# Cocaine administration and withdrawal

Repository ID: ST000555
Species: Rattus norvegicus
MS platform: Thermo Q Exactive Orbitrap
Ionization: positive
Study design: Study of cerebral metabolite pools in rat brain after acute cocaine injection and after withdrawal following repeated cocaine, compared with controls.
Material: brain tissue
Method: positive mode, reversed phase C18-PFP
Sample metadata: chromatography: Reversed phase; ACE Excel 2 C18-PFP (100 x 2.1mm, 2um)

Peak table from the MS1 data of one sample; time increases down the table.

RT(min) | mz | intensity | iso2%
3.02 | 714.0 | 4.4e4 | -
3.02 | 704.3 | 4.0e4 | -
3.02 | 647.1 | 3.6e4 | -
3.02 | 635.2 | 3.1e4 | -
3.02 | 274.2 | 2.7e4 | -
3.03 | 897.5 | 1.1e5 | -
3.03 | 856.0 | 5.0e4 | -
3.03 | 358.3 | 4.7e4 | -
3.03 | 697.2 | 4.1e4 | -
3.03 | 943.6 | 4.1e4 | -
3.03 | 322.1 | 3.3e4 | -
3.03 | 721.3 | 3.0e4 | -
3.03 | 861.2 | 2.9e4 | -
3.03 | 573.0 | 2.9e4 | -
3.03 | 616.4 | 1.0e5 | -
3.03 | 707.9 | 9.1e4 | -
3.03 | 897.3 | 8.8e4 | -
3.03 | 547.9 | 6.9e4 | -
3.03 | 780.6 | 6.5e4 | -
3.03 | 666.5 | 6.2e4 | -
3.03 | 907.1 | 5.3e4 | -
3.03 | 612.6 | 5.3e4 | -
3.03 | 105.1 | 4.3e4 | -
3.03 | 778.6 | 4.1e4 | -
3.03 | 822.2 | 3.9e4 | -
3.03 | 566.3 | 3.5e4 | -
3.03 | 929.9 | 3.4e4 | -
3.03 | 740.7 | 3.3e4 | -
3.04 | 211.2 | 1.1e5 | -
3.04 | 769.1 | 5.2e4 | -
3.04 | 693.2 | 4.8e4 | -
3.04 | 547.4 | 4.3e4 | -
3.04 | 807.4 | 4.2e4 | -
3.04 | 575.2 | 3.5e4 | -
3.04 | 645.9 | 3.2e4 | -
3.05 | 718.7 | 1.1e5 | -
3.05 | 776.5 | 7.1e4 | -
3.05 | 788.7 | 6.7e4 | -
3.05 | 765.4 | 6.5e4 | -
3.05 | 504.4 | 4.8e4 | -
3.05 | 332.3 | 4.2e4 | -
3.05 | 995.9 | 3.8e4 | -
3.05 | 820.2 | 3.4e4 | -
3.05 | 209.1 | 3.1e4 | -
3.05 | 600.4 | 2.9e4 | -
3.06 | 794.9 | 9.7e4 | -
3.06 | 467.4 | 7.5e4 | -
3.06 | 578.6 | 6.1e4 | -
3.06 | 648.7 | 6.0e4 | -
3.06 | 775.9 | 5.5e4 | -
3.06 | 550.4 | 5.2e4 | -
3.06 | 931.2 | 4.6e4 | -
3.06 | 115.2 | 4.1e4 | -
3.06 | 876.9 | 3.7e4 | -
3.06 | 738.5 | 3.6e4 | -
3.06 | 371.1 | 3.4e4 | -
3.06 | 232.1 | 3.1e4 | -
3.06 | 670.7 | 2.9e4 | -
3.06 | 775.5 | 7.5e4 | -
3.06 | 786.9 | 7.3e4 | -
3.06 | 778.2 | 7.1e4 | -
3.06 | 747.0 | 5.2e4 | -
3.06 | 854.1 | 4.9e4 | -
3.06 | 759.8 | 4.7e4 | -
3.06 | 815.7 | 4.7e4 | -
3.06 | 481.3 | 4.3e4 | -
3.06 | 459.2 | 4.0e4 | -
3.06 | 848.0 | 3.9e4 | -
3.06 | 868.6 | 3.5e4 | -
3.06 | 756.5 | 3.2e4 | -
3.07 | 980.8 | 1.2e5 | -
3.07 | 774.2 | 8.3e4 | -
3.07 | 731.1 | 7.5e4 | -
3.07 | 642.4 | 4.9e4 | -
3.07 | 618.5 | 4.3e4 | -
3.07 | 857.9 | 3.9e4 | -
3.07 | 789.5 | 3.4e4 | -
3.07 | 791.5 | 3.1e4 | -
3.07 | 630.0 | 3.0e4 | -
3.08 | 803.7 | 5.9e4 | -
3.08 | 614.0 | 5.4e4 | -
3.08 | 931.7 | 5.2e4 | -
3.08 | 792.0 | 5.1e4 | -
3.08 | 611.7 | 4.7e4 | -
3.08 | 172.1 | 4.7e4 | -
3.08 | 750.3 | 4.6e4 | -
3.08 | 766.4 | 4.5e4 | -
3.08 | 621.8 | 4.4e4 | -
3.08 | 507.9 | 4.2e4 | -
3.08 | 853.2 | 3.7e4 | -
3.08 | 797.1 | 3.5e4 | -
3.08 | 601.1 | 3.0e4 | -
3.08 | 675.8 | 3.0e4 | -
3.08 | 378.1 | 7.4e4 | -
3.08 | 651.4 | 6.9e4 | -
3.08 | 817.2 | 6.3e4 | -
3.08 | 801.9 | 6.0e4 | -
3.08 | 818.5 | 5.6e4 | -
3.08 | 777.7 | 5.5e4 | -
3.08 | 765.0 | 5.3e4 | -
